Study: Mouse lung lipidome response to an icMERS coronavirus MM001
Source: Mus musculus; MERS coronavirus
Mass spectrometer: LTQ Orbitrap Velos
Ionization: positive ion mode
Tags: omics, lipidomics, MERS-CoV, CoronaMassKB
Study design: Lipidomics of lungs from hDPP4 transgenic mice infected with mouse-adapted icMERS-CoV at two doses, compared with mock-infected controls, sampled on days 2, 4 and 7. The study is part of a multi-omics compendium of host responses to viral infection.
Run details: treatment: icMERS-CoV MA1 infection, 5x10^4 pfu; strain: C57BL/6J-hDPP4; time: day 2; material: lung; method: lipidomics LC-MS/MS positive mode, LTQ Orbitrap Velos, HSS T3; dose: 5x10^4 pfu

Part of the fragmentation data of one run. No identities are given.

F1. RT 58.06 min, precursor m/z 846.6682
**STRONG (>50%)** 661.749	705.736
**MEDIUM (10-50%)** 184.087	660.845	787.741	788.760
**WEAK (<10%)** 659.816	704.860	786.755	811.607	828.838	829.963

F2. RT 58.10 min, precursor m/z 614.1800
**STRONG (>50%)** 287.007	357.068	359.066
**MEDIUM (10-50%)** 149.045	151.042	221.084	222.085	223.081	241.092	283.048	285.010	286.010	288.007	301.059	355.070	356.071	358.068	404.980

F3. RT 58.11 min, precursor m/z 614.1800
**STRONG (>50%)** 357.189	358.189	359.190
**MEDIUM (10-50%)** 355.209	356.220	581.269
**WEAK (<10%)** 221.203	223.152	269.125	283.167	373.191	374.266	375.277	597.318

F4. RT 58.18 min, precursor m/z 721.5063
**STRONG (>50%)** 184.073
**MEDIUM (10-50%)** 185.077	186.078

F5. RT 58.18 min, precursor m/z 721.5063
**STRONG (>50%)** 184.067
**MEDIUM (10-50%)** 185.059	581.701
**WEAK (<10%)** 186.058	580.661

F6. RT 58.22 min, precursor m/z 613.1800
**STRONG (>50%)** 356.071	357.068	358.068
**MEDIUM (10-50%)** 149.045	221.084	222.085	223.081	239.095	283.048	285.010	286.010	287.007	288.008	299.062	300.061	301.059	355.070	403.983

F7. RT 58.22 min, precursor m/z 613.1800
**STRONG (>50%)** 356.145	357.132	358.130
**MEDIUM (10-50%)** 355.145	580.326
**WEAK (<10%)** 221.204	269.087	281.184	282.110	283.178	372.254	373.144	374.094	596.194

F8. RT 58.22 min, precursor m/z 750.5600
**STRONG (>50%)** 184.073
**MEDIUM (10-50%)** 164.009	185.077	186.078	361.274	387.289	707.497
**WEAK (<10%)** 100.078	116.970	120.966	137.063	220.088	356.353	364.263	440.180	491.577	661.299	663.448

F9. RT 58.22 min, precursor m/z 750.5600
**STRONG (>50%)** 364.285	390.357	609.708	663.510	707.673
**MEDIUM (10-50%)** 184.125	186.126	361.416	365.304	387.442	608.720	732.622
**WEAK (<10%)** 185.150	392.409	414.329	457.220	607.759	625.683

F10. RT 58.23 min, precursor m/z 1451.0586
**STRONG (>50%)** 690.767	718.820	763.079
**MEDIUM (10-50%)** 361.433	707.098	720.667	724.412	729.860	731.164	732.643	733.924	734.798	746.855	810.820	814.129	916.734	1113.755	1392.480

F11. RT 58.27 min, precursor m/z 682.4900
**STRONG (>50%)** 549.679	665.575
**MEDIUM (10-50%)** 367.303	400.773	409.357	553.431
**WEAK (<10%)** 152.107	161.055	283.255	316.305	341.411	367.980	454.416	523.662	528.774	605.771	646.865	649.137

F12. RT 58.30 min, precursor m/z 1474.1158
**STRONG (>50%)** 605.686	606.697	746.499
**MEDIUM (10-50%)** 581.702	587.794	604.821	614.693	711.983	721.798	723.194	728.889	747.845	754.323	755.705	756.552	837.208	852.631	997.062

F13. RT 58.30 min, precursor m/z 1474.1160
**STRONG (>50%)** 605.708	728.707	746.704
**MEDIUM (10-50%)** 392.422	579.596	604.917	606.333	613.607	729.766	754.807	995.018	996.891	1442.272
**WEAK (<10%)** 796.800	797.888	814.865	972.548	997.553

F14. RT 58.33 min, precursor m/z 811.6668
**STRONG (>50%)** 184.047
**MEDIUM (10-50%)** 185.050	794.809

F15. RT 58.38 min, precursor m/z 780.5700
**STRONG (>50%)** 639.736
**MEDIUM (10-50%)** 388.406	389.377	392.388	393.385	394.386	762.738
**WEAK (<10%)** 387.388	391.373

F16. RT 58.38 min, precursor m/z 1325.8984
**STRONG (>50%)** 663.535	664.543
**MEDIUM (10-50%)** 439.233	495.285	496.421	551.406	552.391	607.456	608.568

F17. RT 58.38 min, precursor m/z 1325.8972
**STRONG (>50%)** 663.620
**MEDIUM (10-50%)** 495.381	551.521	607.615
**WEAK (<10%)** 663.003

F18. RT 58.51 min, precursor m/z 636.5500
**STRONG (>50%)** 619.657
**MEDIUM (10-50%)** 313.308	314.313	315.338	601.667
**WEAK (<10%)** 287.279	288.273	289.247	362.370	363.312	618.700

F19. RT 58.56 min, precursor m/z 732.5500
**STRONG (>50%)** 184.098
**MEDIUM (10-50%)** 590.720	591.707
**WEAK (<10%)** 589.732

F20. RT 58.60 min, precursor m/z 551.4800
**STRONG (>50%)** 439.203	495.266
**MEDIUM (10-50%)** 267.211	383.141
**WEAK (<10%)** 95.086	109.101	121.102	123.117	197.132	211.148

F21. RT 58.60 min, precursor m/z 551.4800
**STRONG (>50%)** 495.371
**MEDIUM (10-50%)** 267.273
**WEAK (<10%)** 534.552

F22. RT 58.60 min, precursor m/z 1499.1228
**STRONG (>50%)** 184.073
**MEDIUM (10-50%)** 185.076	1295.461	1296.977
**WEAK (<10%)** 311.219	361.170	382.406	447.353	460.723	657.863	680.839	904.037	980.427	1160.053	1233.414	1257.253	1337.928	1430.525

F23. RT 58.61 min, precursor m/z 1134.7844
**STRONG (>50%)** 1117.004
**MEDIUM (10-50%)** 423.254	448.520	480.296	508.458	524.372	535.520	553.312	567.242	587.879	630.877	804.787	850.880	930.803	939.623	1073.668	1076.178	1102.903

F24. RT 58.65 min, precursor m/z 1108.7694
**STRONG (>50%)** 1090.863
**MEDIUM (10-50%)** 500.446	510.516	525.412	558.491	559.155	622.823	664.670	735.730	830.754	925.852	938.754	946.974	982.676	1021.613	1055.175	1077.001	1090.020

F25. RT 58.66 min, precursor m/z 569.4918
**STRONG (>50%)** 285.259	551.623
**MEDIUM (10-50%)** 177.063	189.134	267.261	550.882
**WEAK (<10%)** 191.180	201.216	215.176	257.313	303.218	513.548	552.638

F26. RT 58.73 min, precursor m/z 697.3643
**STRONG (>50%)** 323.362	680.429
**MEDIUM (10-50%)** 305.320	340.075	679.735

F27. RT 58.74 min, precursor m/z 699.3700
**STRONG (>50%)** 682.490
**MEDIUM (10-50%)** 342.101	681.610
**WEAK (<10%)** 340.018	341.075	568.669

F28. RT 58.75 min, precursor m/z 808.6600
**STRONG (>50%)** 749.663
**MEDIUM (10-50%)** 184.041	667.712	790.747
**WEAK (<10%)** 625.642	628.681	748.733	765.454

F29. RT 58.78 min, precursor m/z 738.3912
**STRONG (>50%)** 184.073	264.269
**MEDIUM (10-50%)** 185.077	186.077	187.081	311.294
**WEAK (<10%)** 104.027	106.931	109.101	124.043	129.835	249.025	252.269	280.255	282.278	295.096	447.264	624.121

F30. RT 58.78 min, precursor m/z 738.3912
**STRONG (>50%)** 264.253	378.275	558.603
**MEDIUM (10-50%)** 184.048	185.150	186.132	311.225	361.263	440.452	465.491	549.700	551.642	576.620	577.723	663.527	695.627	720.815	721.784

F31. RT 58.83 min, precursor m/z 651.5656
**STRONG (>50%)** 341.384	633.816
**MEDIUM (10-50%)** 185.169	213.186	215.183	293.220	297.291	371.431	522.085	545.691	546.621	567.794	577.570	595.654	615.697	616.737	634.646	635.448

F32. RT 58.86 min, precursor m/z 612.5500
**STRONG (>50%)** 577.657
**MEDIUM (10-50%)** 313.349	314.361	315.352	337.344	338.374	357.180	595.654
**WEAK (<10%)** 332.365	355.179	356.174	576.707	594.745

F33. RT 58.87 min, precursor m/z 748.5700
**STRONG (>50%)** 607.655
**MEDIUM (10-50%)** 184.065	364.299	606.745
**WEAK (<10%)** 185.030	385.323	605.673	608.316

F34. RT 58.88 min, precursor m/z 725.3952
**STRONG (>50%)** 364.348	584.715
**MEDIUM (10-50%)** 361.358	362.389	365.374	583.676	601.713	627.689	706.849	707.690
**WEAK (<10%)** 451.456	453.515	549.743	550.628	600.697	681.612

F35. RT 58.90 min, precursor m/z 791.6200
**STRONG (>50%)** 184.073
**MEDIUM (10-50%)** 185.077	186.077	264.268
**WEAK (<10%)** 265.272

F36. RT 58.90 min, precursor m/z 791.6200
**STRONG (>50%)** 184.105	611.727
**MEDIUM (10-50%)** 185.182	186.224	406.495	407.384	606.819	610.728	613.800	629.772
**WEAK (<10%)** 262.315	386.448	612.519	629.023	650.774	748.769	773.720

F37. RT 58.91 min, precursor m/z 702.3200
**STRONG (>50%)** 339.289
**MEDIUM (10-50%)** 313.274	364.261	702.321
**WEAK (<10%)** 184.073	266.284	390.276

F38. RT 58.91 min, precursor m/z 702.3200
**STRONG (>50%)** 364.325
**MEDIUM (10-50%)** 339.336	390.398	684.696
**WEAK (<10%)** 313.277	683.834

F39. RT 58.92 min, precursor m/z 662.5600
**STRONG (>50%)** 607.473
**MEDIUM (10-50%)** 340.405	551.463	645.694
**WEAK (<10%)** 341.398	608.179	627.795

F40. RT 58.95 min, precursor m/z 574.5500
**STRONG (>50%)** 262.315	263.301	319.365	556.676
**MEDIUM (10-50%)** 245.293	313.382	501.544	544.684	557.607
**WEAK (<10%)** 121.152	149.134	161.129	163.213	165.135	177.173	335.386	483.693	519.576

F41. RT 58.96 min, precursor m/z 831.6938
**STRONG (>50%)** 184.029
**MEDIUM (10-50%)** 813.765

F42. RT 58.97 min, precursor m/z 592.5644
**STRONG (>50%)** 574.700
**MEDIUM (10-50%)** 575.696

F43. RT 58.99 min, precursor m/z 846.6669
**STRONG (>50%)** 661.773	705.742
**MEDIUM (10-50%)** 788.803
**WEAK (<10%)** 184.098	547.527	573.463	659.872	660.729	684.851	810.830	811.851	828.813	829.978	836.988

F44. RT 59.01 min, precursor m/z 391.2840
**STRONG (>50%)** 149.110	279.238
**MEDIUM (10-50%)** 113.141	167.090	261.238

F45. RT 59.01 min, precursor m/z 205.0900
**STRONG (>50%)** 163.968	205.089
**MEDIUM (10-50%)** 121.952	142.878

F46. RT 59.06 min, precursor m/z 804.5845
**STRONG (>50%)** 392.367
**MEDIUM (10-50%)** 413.395	786.717
**WEAK (<10%)** 184.075	390.345	392.986	416.391	418.381	444.408	619.679	663.672	745.687	746.711

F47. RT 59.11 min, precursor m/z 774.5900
**STRONG (>50%)** 184.088	633.718
**MEDIUM (10-50%)** 185.049	390.404	605.656	632.825	650.757	731.645
**WEAK (<10%)** 385.419	631.717	756.733

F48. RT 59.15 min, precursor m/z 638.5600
**STRONG (>50%)** 603.681	621.681
**MEDIUM (10-50%)** 338.357	339.344	340.371	341.370
**WEAK (<10%)** 337.340	602.797	620.825

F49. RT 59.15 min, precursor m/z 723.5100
**STRONG (>50%)** 184.073
**MEDIUM (10-50%)** 185.077	186.078
**WEAK (<10%)** 101.942	104.107	121.134	146.982	185.999	355.146	390.384	542.597	625.514	643.790

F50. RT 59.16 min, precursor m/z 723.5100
**STRONG (>50%)** 184.023
**MEDIUM (10-50%)** 185.020	186.029	425.502	426.450	449.397	450.453	576.541	598.634	599.642	625.594	664.634	705.808	706.662
**WEAK (<10%)** 452.239	575.609	663.526	687.658

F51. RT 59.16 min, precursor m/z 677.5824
**STRONG (>50%)** 364.331	365.402	383.394	659.754	660.729
**MEDIUM (10-50%)** 313.350	314.300	379.424	380.384	600.645	619.694	621.561
**WEAK (<10%)** 565.432	579.753	617.940	622.390	641.801	642.785

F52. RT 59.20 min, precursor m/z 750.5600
**STRONG (>50%)** 364.348	390.347	575.637
**MEDIUM (10-50%)** 184.098	361.355	365.374	387.351	453.443	477.462	609.697	663.566	732.682
**WEAK (<10%)** 366.422	451.382	479.487	707.657	715.727	733.852

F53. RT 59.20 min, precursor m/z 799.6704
**STRONG (>50%)** 184.058
**MEDIUM (10-50%)** 658.716	781.789
**WEAK (<10%)** 657.707

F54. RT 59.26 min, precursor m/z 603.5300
**STRONG (>50%)** 529.598	546.638	547.632	585.672
**MEDIUM (10-50%)** 263.275	264.304	265.318	266.302	267.325	320.386	321.373	338.335	339.380	340.357	510.577	511.678	528.620	584.707

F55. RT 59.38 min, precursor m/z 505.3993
**STRONG (>50%)** 487.511
**MEDIUM (10-50%)** 447.482
**WEAK (<10%)** 125.156	193.022	207.079	225.177	267.286	291.320	365.428	407.336	408.446	421.774	435.430	446.425	463.564	477.546	488.558	497.690

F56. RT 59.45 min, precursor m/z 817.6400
**STRONG (>50%)** 184.057
**MEDIUM (10-50%)** 185.077	186.087	632.760	799.836	817.645
**WEAK (<10%)** 631.874	676.716	757.710	758.688	759.907	774.766	788.585	800.851	808.811

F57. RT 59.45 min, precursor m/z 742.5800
**STRONG (>50%)** 184.073	365.305
**MEDIUM (10-50%)** 337.274	353.305	378.277
**WEAK (<10%)** 339.289	367.320	379.321	390.276	601.518	683.496

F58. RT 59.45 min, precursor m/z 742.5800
**STRONG (>50%)** 378.303
**MEDIUM (10-50%)** 184.031	364.317	365.338	390.330	406.362	601.598	683.616	724.684
**WEAK (<10%)** 337.305	353.354	376.321	379.374	404.316	469.375	551.629	627.650	725.605

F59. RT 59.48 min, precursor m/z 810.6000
**STRONG (>50%)** 184.061	751.616
**MEDIUM (10-50%)** 627.645	669.694

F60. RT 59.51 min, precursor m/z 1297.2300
**STRONG (>50%)** 594.693	622.574	1255.929	1265.080	1279.081	1279.936	1297.246
**MEDIUM (10-50%)** 686.576	714.760	759.780	764.308	912.772	921.042	1072.969	1130.916	1208.080	1214.156	1280.669
